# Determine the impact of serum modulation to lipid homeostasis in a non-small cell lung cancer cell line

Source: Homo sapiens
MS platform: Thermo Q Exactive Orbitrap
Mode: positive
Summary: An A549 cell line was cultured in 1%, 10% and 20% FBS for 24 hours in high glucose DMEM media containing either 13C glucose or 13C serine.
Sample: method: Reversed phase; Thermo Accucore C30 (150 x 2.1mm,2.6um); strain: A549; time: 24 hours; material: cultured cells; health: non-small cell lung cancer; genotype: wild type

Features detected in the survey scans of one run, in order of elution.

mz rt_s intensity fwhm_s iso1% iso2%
629.689 1280 2.0e5 6 38 -
624.611 1280 1.9e5 7 41 -
616.676 1280 1.8e5 5 - -
618.591 1280 1.7e5 5 - -
631.697 1280 1.6e5 6 - -
619.656 1280 1.5e5 6 - -
330.330 1280 1.4e5 6 - -
326.317 1280 1.4e5 6 - -
594.653 1280 1.3e5 5 - -
626.619 1280 1.2e5 5 - -
596.659 1280 1.1e5 4 - -
600.623 1280 4.1e5 6 36 -
596.609 1280 3.1e5 5 58 -
634.645 1280 2.4e5 6 38 75
615.643 1280 2.2e5 6 38 92
604.636 1280 2.1e5 5 42 -
627.683 1280 2.1e5 6 43 -
625.676 1280 2.0e5 5 40 -
586.576 1280 2.0e5 6 - -
328.324 1280 2.0e5 5 - -
630.632 1280 1.6e5 6 54 -
316.284 1280 1.6e5 6 - -
582.611 1280 1.5e5 5 - -
628.625 1280 1.4e5 6 - -
578.597 1280 1.3e5 5 - -
595.606 1280 1.3e5 6 - -
623.669 1280 1.3e5 8 53 -
584.618 1280 1.2e5 5 - -
621.663 1280 1.1e5 6 - -
1100.810 1283 4.8e5 5 135 -
1100.311 1283 2.0e5 6 - -
829.716 1283 3.9e5 19 49 -
1216.385 1283 1.1e5 6 121 -
650.693 1286 2.4e5 6 - -
638.654 1286 1.3e5 8 - -
654.707 1286 1.2e5 5 - -
644.673 1287 1.8e5 5 55 -
684.666 1287 1.6e5 6 61 -
834.677 1287 1.3e5 8 80 91
662.734 1287 1.2e5 5 - -
642.666 1287 1.1e5 5 - -
666.698 1287 7.9e5 5 43 86
664.691 1287 6.8e5 6 54 -
670.711 1287 5.2e5 5 39 76
662.684 1287 4.9e5 5 58 -
632.633 1287 4.7e5 5 45 -
654.657 1287 4.2e5 6 47 94
678.738 1287 3.4e5 5 50 105
660.678 1287 3.3e5 6 59 -
830.663 1287 3.3e5 8 52 48
658.671 1287 3.0e5 5 54 -
682.751 1287 2.9e5 6 43 73
686.672 1287 2.4e5 5 51 -
686.765 1287 1.4e5 5 - -
680.653 1287 1.1e5 6 68 93
694.701 1287 1.1e5 4 61 95
672.626 1288 3.6e5 5 46 58
674.724 1288 2.9e5 6 52 101
646.680 1288 2.4e5 5 50 96
688.680 1288 2.2e5 6 52 90
652.699 1288 1.9e5 6 41 -
692.693 1288 1.8e5 6 45 -
660.727 1288 1.1e5 5 - -
651.697 1288 1.1e5 4 - -
676.639 1288 1.4e5 6 57 107
702.726 1288 1.1e5 5 60 104
820.847 1289 1.5e5 10 62 -
1137.320 1290 1.9e5 6 221 -
732.616 1292 8.9e5 6 46 11
605.597 1292 2.9e5 19 48 -
737.572 1292 1.8e5 6 54 -
737.551 1293 4.5e5 7 44 -
702.593 1293 2.6e5 6 33 -
744.652 1294 5.5e5 6 40 -
716.621 1294 2.8e5 6 51 -
1291.405 1294 1.3e5 6 95 78
800.715 1294 1.2e5 5 - -
554.550 1294 1.2e5 13 - -
817.712 1296 1.6e5 6 - -
904.746 1297 2.3e5 21 - -
796.702 1298 4.4e5 8 50 15
1174.829 1298 3.6e5 6 160 -
790.837 1298 2.3e5 8 53 -
906.752 1298 2.0e5 19 - -
919.795 1298 1.2e5 19 - -
903.742 1299 4.2e5 18 - -
901.735 1299 3.4e5 19 - -
898.725 1299 3.4e5 20 61 54
1174.330 1299 1.5e5 6 - -
915.782 1300 1.1e5 24 - -
905.749 1301 3.0e5 20 - -
907.755 1301 2.5e5 20 55 70
505.496 1301 1.5e5 23 - -
652.660 1301 1.6e5 6 - -
554.533 1302 4.5e5 58 - -
531.525 1302 2.8e5 22 - -
902.739 1302 2.4e5 21 - -
917.789 1302 1.4e5 22 - -
537.506 1303 7.4e5 78 37 -
696.686 1303 1.1e5 11 - -
1211.837 1305 2.9e5 5 161 -
523.490 1305 1.5e5 143 - -
1211.338 1305 1.1e5 6 - -
843.731 1307 3.7e5 17 64 25
830.699 1307 2.2e5 28 - -
555.536 1307 1.5e5 69 - -
885.752 1308 1.3e5 34 - -
879.733 1308 2.2e5 25 61 -
875.720 1309 2.4e5 26 - -
873.713 1309 1.5e5 28 - -
889.766 1309 2.0e5 34 73 -
893.780 1309 2.0e5 30 - -
562.576 1309 1.3e5 30 - -
711.699 1309 1.2e5 6 56 -
717.720 1309 1.1e5 6 - -
311.294 1310 1.9e5 8 - -
887.760 1310 1.7e5 32 73 -
715.714 1310 1.4e5 6 - -
713.705 1310 1.4e5 5 - -
589.516 1311 3.3e5 7 39 -
872.710 1311 2.5e5 29 - -
881.740 1311 2.0e5 21 - -
876.723 1311 1.8e5 29 - -
283.263 1311 1.7e5 8 - -
729.689 1311 1.3e5 8 - -
831.702 1311 1.1e5 30 - -
877.726 1312 2.3e5 34 - -
741.729 1312 1.4e5 7 42 83
891.773 1312 2.1e5 31 56 -
895.787 1312 1.5e5 35 60 -
1248.349 1313 1.3e5 5 226 -
717.600 1314 1.4e5 7 - -
712.644 1315 8.1e5 8 40 10
966.753 1315 1.4e5 8 82 -
561.572 1315 3.4e5 29 - -
874.717 1315 1.2e5 30 - -
969.762 1316 1.4e5 9 61 -
878.730 1316 1.6e5 28 - -
862.894 1317 1.1e5 11 57 -
887.688 1318 3.6e5 6 58 21
914.839 1318 1.4e5 6 - -
918.853 1318 1.3e5 5 - -
913.837 1318 1.3e5 6 - -
911.831 1318 1.1e5 6 - -
915.843 1319 1.4e5 5 84 88
919.856 1319 1.3e5 5 82 57
912.834 1319 1.2e5 6 - -
630.333 1320 1.2e5 9 - -
842.725 1321 1.5e5 5 - -
600.556 1322 1.6e5 9 42 -
858.694 1322 1.2e5 8 55 47
574.558 1325 1.4e5 132 - -
545.540 1326 1.9e5 24 - -
1322.866 1326 1.8e5 6 199 -
551.521 1328 1.2e5 100 - -
968.769 1328 1.2e5 13 75 -
1326.865 1328 1.1e5 6 - -
752.620 1329 2.4e5 6 - -
522.560 1329 1.2e5 6 - -
486.456 1330 6.9e5 5 26 -
778.636 1330 5.1e5 6 54 -
730.685 1330 3.1e5 5 - -
500.472 1330 5.1e5 6 35 -
785.738 1330 3.7e5 6 57 -
832.884 1330 1.8e5 9 82 -
896.753 1330 1.5e5 9 - -
512.472 1331 1.0e6 6 33 -
756.701 1331 6.1e5 6 - -
761.656 1331 1.3e5 5 - -
753.624 1331 1.3e5 6 - -
869.732 1332 1.5e5 8 - -
877.760 1332 1.3e5 8 55 98
881.773 1332 1.2e5 9 71 73
907.788 1332 1.2e5 10 - -
892.739 1332 1.8e5 12 - -
866.723 1332 1.5e5 9 60 -
1359.876 1333 1.8e5 6 207 -
895.749 1334 2.1e5 9 - -
249.133 1334 1.5e5 307 - -
893.743 1334 1.1e5 9 46 -
633.629 1336 1.9e5 22 46 -
1396.884 1342 1.4e5 5 140 -
614.572 1342 1.2e5 24 - -
582.563 1344 3.1e5 150 43 -
565.538 1346 4.1e5 141 - -
741.737 1346 1.2e5 7 55 -
743.744 1347 1.4e5 6 49 72
755.713 1347 1.2e5 5 - -
511.490 1347 1.1e5 182 - -
533.527 1348 1.4e5 27 - -
994.785 1349 6.3e5 5 69 31
997.795 1349 5.9e5 6 58 34
745.707 1349 3.8e5 6 47 -
815.784 1350 1.3e5 11 62 97
789.768 1350 1.1e5 9 51 98
968.769 1350 3.8e5 6 70 -
983.821 1350 1.9e5 6 62 90
807.757 1350 1.3e5 11 - -
971.781 1351 3.6e5 6 61 31
981.812 1351 1.7e5 6 73 -
